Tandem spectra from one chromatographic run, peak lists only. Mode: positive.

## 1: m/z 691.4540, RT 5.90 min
93.972 = 62%
125.056 = 46%
127.070 = 51%
140.140 = 51%
147.997 = 56%
169.035 = 56%
177.160 = 100%
227.161 = 46%
256.927 = 57%
293.088 = 46%
301.223 = 50%
319.233 = 44%
345.274 = 58%
351.239 = 64%
357.128 = 54%
391.156 = 45%
405.146 = 51%
411.283 = 50%
439.334 = 63%
504.754 = 51%
669.409 = 47%
679.772 = 55%

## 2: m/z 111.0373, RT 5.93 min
78.994 = 31%
79.017 = 40%
87.002 = 48%
88.023 = 100%
97.008 = 50%
97.026 = 93%
97.047 = 28%
98.032 = 42%
99.877 = 18%
105.016 = 40%
111.038 = 26%

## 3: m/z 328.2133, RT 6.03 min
89.035 = 32%
125.128 = 18%
169.197 = 50%
171.908 = 19%
185.128 = 20%
207.135 = 20%
228.097 = 25%
229.137 = 34%
231.227 = 100%
233.032 = 18%
248.257 = 67%
249.261 = 32%
251.075 = 23%
281.241 = 20%
291.196 = 24%
310.236 = 25%
312.246 = 24%
313.187 = 23%
313.235 = 31%
313.297 = 18%
323.094 = 34%
326.311 = 20%

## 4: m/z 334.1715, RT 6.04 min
89.056 = 23%
145.064 = 24%
149.061 = 31%
150.062 = 23%
179.100 = 26%
191.101 = 23%
199.081 = 24%
215.130 = 28%
236.963 = 18%
247.082 = 29%
253.212 = 100%
253.985 = 9%
254.213 = 22%
286.883 = 24%
291.189 = 14%
316.228 = 25%
319.080 = 23%
332.209 = 21%
332.325 = 30%

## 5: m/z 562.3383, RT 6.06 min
149.107 = 93%
165.022 = 100%
171.098 = 83%
191.107 = 96%
195.104 = 67%
227.131 = 93%
237.184 = 84%
267.173 = 97%
291.162 = 69%
294.172 = 83%
295.250 = 64%
307.100 = 80%
334.198 = 67%
345.917 = 91%
352.283 = 80%
357.135 = 69%
426.110 = 67%
432.172 = 86%
474.850 = 66%
507.326 = 69%
512.727 = 97%
543.144 = 87%

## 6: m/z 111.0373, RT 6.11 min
88.037 = 96%
91.025 = 100%
100.933 = 37%
101.099 = 25%

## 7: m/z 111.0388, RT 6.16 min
87.005 = 82%
88.018 = 100%
97.012 = 76%
100.031 = 95%

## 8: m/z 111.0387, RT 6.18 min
86.999 = 82%
88.004 = 100%
88.020 = 89%
97.029 = 74%
99.961 = 53%
101.033 = 28%
103.029 = 77%

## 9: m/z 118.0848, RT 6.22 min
79.783 = 27%
118.085 = 100%

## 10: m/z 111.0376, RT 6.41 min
79.019 = 47%
82.059 = 41%
87.002 = 43%
88.023 = 100%
94.910 = 38%
95.081 = 50%
97.027 = 59%
99.011 = 50%
108.005 = 52%

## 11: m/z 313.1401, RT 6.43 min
91.053 = 100%
119.100 = 14%
143.005 = 17%
147.077 = 17%
149.021 = 47%
149.063 = 17%
167.110 = 23%
189.131 = 13%
196.227 = 8%
205.075 = 10%
205.103 = 16%
213.080 = 18%
259.201 = 17%
261.215 = 10%
269.133 = 18%
293.228 = 16%
295.110 = 10%
295.185 = 16%
295.209 = 16%
296.300 = 10%
298.236 = 16%
311.130 = 11%

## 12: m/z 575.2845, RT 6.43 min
133.105 = 10%
177.092 = 10%
179.105 = 10%
199.095 = 13%
209.085 = 11%
227.167 = 9%
259.121 = 11%
280.785 = 12%
283.101 = 10%
288.154 = 11%
301.179 = 11%
335.132 = 10%
355.211 = 12%
394.988 = 10%
443.180 = 10%
455.331 = 23%
455.363 = 13%
472.349 = 9%
496.408 = 11%
530.730 = 9%
554.100 = 13%
575.280 = 100%

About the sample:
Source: Homo sapiens
Instrument: maXis
Material: skin swab, Arm
Clinical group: healthy
Time: week 9
Treatment: personal products resumed
Method: C18 positive ESI, maXis Q-TOF
Study: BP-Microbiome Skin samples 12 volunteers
